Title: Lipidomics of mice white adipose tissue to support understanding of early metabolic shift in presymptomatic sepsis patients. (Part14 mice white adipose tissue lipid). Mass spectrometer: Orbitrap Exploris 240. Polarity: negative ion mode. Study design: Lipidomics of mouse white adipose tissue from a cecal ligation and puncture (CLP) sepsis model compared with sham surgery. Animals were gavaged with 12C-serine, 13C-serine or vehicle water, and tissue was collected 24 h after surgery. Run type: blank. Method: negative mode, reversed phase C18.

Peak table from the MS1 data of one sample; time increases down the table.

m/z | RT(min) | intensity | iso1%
897.083 | 3.72 | 3.3e5 | 83
747.168 | 3.73 | 8.4e5 | -
507.121 | 3.73 | 5.5e5 | -
765.155 | 3.73 | 4.4e5 | -
764.156 | 3.73 | 4.3e5 | -
867.128 | 3.73 | 3.6e5 | -
841.172 | 3.73 | 3.6e5 | -
896.082 | 3.73 | 3.4e5 | -
508.122 | 3.73 | 3.3e5 | -
773.142 | 3.73 | 3.3e5 | 71
784.097 | 3.73 | 3.3e5 | -
508.876 | 3.73 | 3.2e5 | -
880.076 | 3.73 | 3.0e5 | 81
879.078 | 3.73 | 3.0e5 | -
310.931 | 3.73 | 3.0e5 | -
800.092 | 3.73 | 3.0e5 | -
502.859 | 3.73 | 2.4e5 | -
203.074 | 3.74 | 9.7e5 | -
754.178 | 3.74 | 8.7e5 | -
299.044 | 3.74 | 8.5e5 | -
868.049 | 3.74 | 7.8e5 | -
731.066 | 3.74 | 5.6e5 | 68
806.042 | 3.74 | 5.3e5 | -
849.123 | 3.74 | 4.8e5 | 72
433.102 | 3.74 | 4.7e5 | -
1419.267 | 3.74 | 3.4e5 | -
431.104 | 3.74 | 3.4e5 | -
391.091 | 3.74 | 3.4e5 | -
775.066 | 3.74 | 3.3e5 | -
227.492 | 3.74 | 3.2e5 | -
785.095 | 3.74 | 3.2e5 | -
797.166 | 3.74 | 2.2e5 | -
844.148 | 3.74 | 2.0e5 | -
746.167 | 3.75 | 9.0e5 | -
709.169 | 3.75 | 7.3e5 | 63
812.100 | 3.75 | 6.4e5 | 68
201.071 | 3.75 | 4.8e5 | -
763.156 | 3.75 | 4.4e5 | -
317.072 | 3.75 | 4.3e5 | -
773.068 | 3.75 | 3.2e5 | -
834.042 | 3.75 | 3.0e5 | -
774.069 | 3.75 | 2.7e5 | -
1418.264 | 3.75 | 2.3e5 | -
248.900 | 3.75 | 1.9e5 | -
357.014 | 3.77 | 9.6e5 | 34
448.064 | 3.77 | 8.6e5 | -
748.166 | 3.77 | 5.8e5 | 62
445.084 | 3.77 | 5.6e5 | 45
783.097 | 3.77 | 5.4e5 | -
878.077 | 3.77 | 4.7e5 | -
449.061 | 3.77 | 4.1e5 | -
886.053 | 3.77 | 2.1e5 | -
870.047 | 3.78 | 5.7e5 | 60
832.044 | 3.78 | 4.4e5 | -
832.093 | 3.78 | 3.6e5 | -
842.173 | 3.78 | 2.9e5 | -
807.044 | 3.78 | 2.6e5 | -
771.146 | 3.78 | 2.2e5 | -
790.176 | 3.78 | 2.2e5 | -
669.120 | 3.79 | 8.8e5 | 67
645.130 | 3.79 | 5.7e5 | -
833.042 | 3.79 | 4.1e5 | -
646.131 | 3.79 | 4.0e5 | -
647.128 | 3.79 | 3.8e5 | -
827.101 | 3.79 | 1.9e5 | -
815.153 | 3.79 | 1.4e5 | -
846.011 | 3.80 | 1.1e6 | 56
754.076 | 3.80 | 1.0e6 | 76
1347.245 | 3.80 | 3.6e5 | 106
835.044 | 3.80 | 1.8e5 | -
887.053 | 3.80 | 1.6e5 | -
716.126 | 3.80 | 1.4e5 | -
734.018 | 3.81 | 8.6e5 | 58
844.013 | 3.81 | 8.2e5 | 61
738.013 | 3.81 | 3.9e5 | -
816.071 | 3.81 | 2.9e5 | -
841.070 | 3.81 | 1.6e5 | 82
843.147 | 3.81 | 1.5e5 | -
742.051 | 3.81 | 1.1e5 | -
862.075 | 3.82 | 1.4e5 | -
749.147 | 3.87 | 2.1e5 | 69
852.049 | 3.87 | 1.3e5 | -
721.127 | 3.89 | 3.5e5 | 71
748.146 | 3.89 | 2.2e5 | -
772.043 | 3.89 | 1.3e5 | 65
782.073 | 3.89 | 1.1e5 | 74
804.014 | 3.90 | 2.5e5 | 65
793.985 | 3.90 | 1.8e5 | 76
229.874 | 3.90 | 1.6e5 | -
210.950 | 3.91 | 4.0e5 | -
341.049 | 3.91 | 2.1e5 | -
493.242 | 3.91 | 2.0e5 | 30
512.166 | 3.91 | 1.1e5 | -
256.955 | 3.92 | 3.4e5 | -
299.002 | 3.92 | 2.0e5 | -
502.137 | 3.92 | 1.8e5 | 29
219.845 | 3.93 | 6.3e5 | -
261.892 | 3.93 | 1.8e5 | -
263.889 | 3.93 | 1.3e5 | -
783.113 | 3.94 | 2.4e5 | 66
